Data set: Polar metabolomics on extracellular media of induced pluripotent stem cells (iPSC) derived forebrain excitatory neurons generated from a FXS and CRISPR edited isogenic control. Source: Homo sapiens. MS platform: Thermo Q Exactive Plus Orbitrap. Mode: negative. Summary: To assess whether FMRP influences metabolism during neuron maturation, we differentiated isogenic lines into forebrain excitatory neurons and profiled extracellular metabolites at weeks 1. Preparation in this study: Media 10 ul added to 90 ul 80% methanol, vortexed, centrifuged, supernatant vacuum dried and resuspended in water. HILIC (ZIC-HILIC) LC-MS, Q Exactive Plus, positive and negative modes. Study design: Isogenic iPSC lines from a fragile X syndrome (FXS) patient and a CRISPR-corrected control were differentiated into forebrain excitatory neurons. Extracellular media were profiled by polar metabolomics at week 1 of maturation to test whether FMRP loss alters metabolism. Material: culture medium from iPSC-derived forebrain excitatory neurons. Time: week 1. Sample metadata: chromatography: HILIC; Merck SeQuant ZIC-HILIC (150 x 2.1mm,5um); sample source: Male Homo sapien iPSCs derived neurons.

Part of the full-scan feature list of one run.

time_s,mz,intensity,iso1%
881,93.045,4.3e4,-
881,194.056,3.6e4,-
881,95.060,3.4e4,-
882,132.983,3.5e4,-
882,116.932,3.4e4,-
885,228.089,1.3e5,-
885,240.089,5.8e4,4
885,145.040,3.4e4,-
885,122.071,3.3e4,-
885,197.057,3.3e4,-
887,117.020,1.3e5,-
887,72.008,4.3e4,-
888,226.073,9.3e4,-
888,255.100,8.0e4,-
888,212.057,7.1e4,-
888,189.041,6.2e4,-
888,197.083,5.0e4,-
888,215.057,4.7e4,-
888,104.034,4.1e4,-
888,217.084,3.9e4,-
888,227.105,3.6e4,-
888,116.924,3.4e4,-
888,211.062,3.3e4,-
889,91.039,3.3e4,-
891,116.923,4.1e4,-
891,213.186,3.8e4,-
891,172.976,3.8e4,-
892,114.933,2.8e5,-
892,74.023,2.0e5,-
892,207.088,5.1e4,-
892,221.068,3.6e4,-
894,95.024,2.7e5,-
894,191.057,1.4e5,-
894,140.046,1.1e5,-
894,160.062,1.0e5,-
894,115.014,5.4e4,-
894,126.030,5.1e4,-
894,141.030,5.0e4,-
894,127.014,3.9e4,-
894,123.067,3.3e4,-
895,111.019,3.0e5,-
895,98.023,2.9e5,-
895,152.046,1.7e5,-
895,216.089,1.7e5,-
895,117.020,1.6e5,-
895,158.046,1.6e5,-
895,201.078,1.6e5,-
895,94.003,1.4e5,-
895,166.061,1.4e5,-
895,147.030,1.3e5,-
895,138.030,1.2e5,-
895,196.062,1.1e5,-
895,200.057,1.1e5,-
895,134.071,1.1e5,-
895,176.046,9.7e4,-
895,203.057,9.1e4,-
895,143.035,9.1e4,-
895,98.035,9.0e4,-
895,104.024,9.0e4,-
895,176.057,8.4e4,-
895,211.073,8.2e4,-
895,135.019,8.2e4,-
895,155.035,7.5e4,-
895,118.003,7.5e4,-
895,244.084,7.5e4,-
895,177.041,7.3e4,-
895,180.077,6.4e4,-
895,123.030,6.2e4,-
895,97.003,5.6e4,-
895,94.040,5.4e4,-
895,117.045,5.3e4,-
895,168.041,4.9e4,-
895,201.089,4.8e4,-
895,215.057,4.4e4,-
895,72.992,4.3e4,-
895,112.050,4.2e4,-
895,192.077,4.1e4,-
895,257.116,4.1e4,-
895,155.045,4.1e4,-
895,188.046,4.0e4,-
895,141.066,3.9e4,-
895,106.036,3.9e4,-
895,139.014,3.8e4,-
895,180.041,3.7e4,-
895,122.071,3.5e4,-
895,176.065,3.3e4,-
895,242.068,3.3e4,-
897,229.084,6.3e4,-
897,158.054,4.0e4,-
897,194.056,3.8e4,-
897,132.983,3.6e4,-
898,192.919,3.3e4,-
898,174.030,3.2e4,-
900,187.062,3.0e5,11
900,119.024,3.0e5,-
900,160.051,2.6e5,-
900,173.046,2.5e5,-
900,146.035,2.3e5,-
900,133.040,2.2e5,-
900,116.024,2.1e5,-
900,198.078,2.0e5,-
900,164.046,1.9e5,-
900,150.030,1.8e5,-
900,214.073,1.8e5,-
900,146.071,1.8e5,-
900,190.073,1.6e5,-
900,120.019,1.5e5,-
900,174.066,1.5e5,-
900,188.057,1.5e5,-
900,135.030,1.4e5,-
900,158.035,1.2e5,-
900,159.030,1.2e5,-
900,205.073,1.2e5,-
900,156.056,1.2e5,-
900,161.082,1.2e5,-
900,174.078,1.1e5,-
900,169.051,1.0e5,-
900,199.062,1.0e5,-
900,199.073,9.3e4,-
900,137.046,9.1e4,-
900,203.093,9.1e4,-
900,172.051,9.0e4,-
900,219.088,8.3e4,-
900,232.084,8.3e4,-
900,149.035,8.3e4,-
900,162.030,8.1e4,-
900,217.073,7.7e4,-
900,190.062,7.7e4,-
900,241.084,7.6e4,-
900,115.029,6.8e4,-
900,218.068,6.7e4,-
900,144.019,6.7e4,-
900,176.082,6.7e4,-
900,146.046,6.7e4,-
900,215.093,6.7e4,-
900,119.035,6.2e4,-
900,174.041,6.2e4,-
900,223.073,6.2e4,-
900,230.068,6.0e4,-
900,218.104,6.0e4,-
900,224.094,5.7e4,-
900,147.055,5.5e4,-
900,188.093,5.3e4,-
900,229.073,5.2e4,-
900,220.084,5.2e4,-
900,227.068,5.2e4,-
900,258.100,4.9e4,-
900,187.073,4.8e4,-
900,163.050,4.7e4,-
900,197.058,4.7e4,-
900,231.100,4.6e4,-
900,136.014,4.6e4,-
900,246.100,4.5e4,-
900,186.067,4.4e4,-
900,271.095,4.0e4,-
900,167.045,4.0e4,-
900,192.088,4.0e4,-
900,106.048,4.0e4,-
900,239.068,3.9e4,-
900,231.089,3.8e4,-
900,282.111,3.8e4,-
900,259.095,3.7e4,-
900,145.040,3.7e4,-
900,222.078,3.6e4,-
900,164.057,3.5e4,-
900,294.111,3.5e4,-
900,252.089,3.5e4,-
900,216.052,3.5e4,-
900,227.093,3.4e4,-
900,214.109,3.3e4,-
900,266.116,3.3e4,-
900,235.084,3.2e4,-
901,178.061,1.4e5,-
901,242.105,5.8e4,-
901,178.073,4.1e4,-
901,149.082,4.0e4,-
902,117.020,1.3e5,-
902,149.054,6.0e4,-
902,254.105,3.5e4,-
902,176.065,3.3e4,-
902,131.060,3.2e4,-
904,116.932,3.3e4,-
904,170.996,3.3e4,-
905,74.992,1.8e5,-
905,234.100,3.8e4,-
911,117.020,1.3e5,-
911,119.035,4.1e4,-
911,135.038,3.3e4,-
913,199.133,3.4e4,-
916,117.019,1.0e5,-
917,117.055,3.9e4,-
918,116.932,3.7e4,-
920,94.037,4.2e4,-
920,116.924,3.7e4,-
921,74.023,2.0e5,-
921,117.019,1.2e5,-
921,79.029,5.6e4,-
921,153.030,5.1e4,-
921,76.003,5.0e4,-
921,123.038,4.4e4,-
921,116.923,4.2e4,-
921,164.065,4.0e4,-
921,207.088,3.7e4,-
921,119.035,3.7e4,-
921,164.057,3.4e4,-
924,74.992,1.7e5,-
924,144.044,3.2e4,-
926,116.930,1.0e5,-
927,87.044,2.8e5,-
927,116.932,3.8e4,-
929,98.023,2.2e5,-
929,118.050,1.5e5,-
929,134.071,5.8e4,-
929,185.118,3.4e4,-
929,94.040,3.4e4,-
929,163.050,3.2e4,-
930,215.093,3.6e4,-
930,143.035,3.3e4,-
932,75.993,3.2e4,-
939,107.037,4.9e4,-
940,87.044,2.9e5,-
940,74.992,1.7e5,-
940,176.941,3.3e4,-
943,116.931,3.2e4,-
946,94.992,1.9e5,-
948,76.969,3.1e5,-
948,115.058,2.9e5,-
948,74.023,2.4e5,-
948,147.044,4.5e4,-
948,115.920,3.6e4,-
948,162.055,3.4e4,-
949,98.023,3.0e5,-
949,74.992,1.8e5,-
949,117.019,1.6e5,-
949,170.046,6.5e4,-
949,229.084,5.9e4,-
949,176.082,5.8e4,-
949,220.084,5.6e4,-
949,192.077,5.6e4,-
949,119.035,4.8e4,-
949,146.046,4.4e4,-
949,215.057,4.2e4,-
949,153.030,4.1e4,-
949,153.066,4.0e4,-
949,141.030,3.6e4,-
949,126.019,3.2e4,-
949,125.023,3.2e4,-
953,143.107,2.0e5,-
953,107.037,5.5e4,-
953,267.100,4.9e4,-
953,257.116,4.0e4,-
953,200.173,4.0e4,-
953,136.039,3.8e4,-
953,144.019,3.7e4,-
953,256.084,3.4e4,-
953,186.067,3.3e4,-
953,192.102,3.2e4,-
958,189.041,4.0e4,-
959,98.023,2.5e5,-
959,116.932,3.5e4,-
961,83.013,3.5e4,-
962,114.933,2.9e5,-
962,74.023,2.3e5,-
962,115.029,5.3e4,-
962,131.060,3.4e4,-
962,76.003,3.4e4,-
963,228.089,1.3e5,-
963,117.020,1.2e5,-
963,232.084,7.5e4,-
963,185.046,7.3e4,-
963,134.071,7.0e4,-
963,143.035,6.2e4,-
963,147.055,6.0e4,-
963,220.084,5.4e4,-
963,79.029,5.1e4,-
963,182.046,5.1e4,-
963,104.024,4.8e4,-
963,223.073,4.8e4,-
963,206.068,4.8e4,-
963,116.923,4.7e4,-
963,126.030,4.7e4,-
963,212.057,4.5e4,-
963,219.088,4.3e4,-
963,123.030,4.0e4,-
963,231.089,4.0e4,-
963,119.035,4.0e4,-
963,271.095,3.9e4,-
963,207.088,3.9e4,-
963,186.067,3.6e4,-
963,141.030,3.6e4,-
963,172.070,3.5e4,-
963,164.065,3.5e4,-
963,182.056,3.4e4,-
963,234.100,3.4e4,-
963,188.082,3.3e4,-
963,123.038,3.2e4,-
968,74.023,2.3e5,-
969,76.969,3.0e5,-
969,215.093,3.2e4,-
971,144.045,3.4e4,-
974,94.992,2.1e5,-
974,118.004,5.7e4,-
974,104.024,4.9e4,-
974,141.030,3.7e4,-
974,143.035,3.3e4,-
977,74.992,1.6e5,-
978,141.091,3.8e4,-
981,163.039,4.0e4,-
981,97.003,3.5e4,-
981,76.003,3.2e4,-
982,143.035,4.5e4,-
982,107.037,4.4e4,-
985,146.965,2.7e5,-
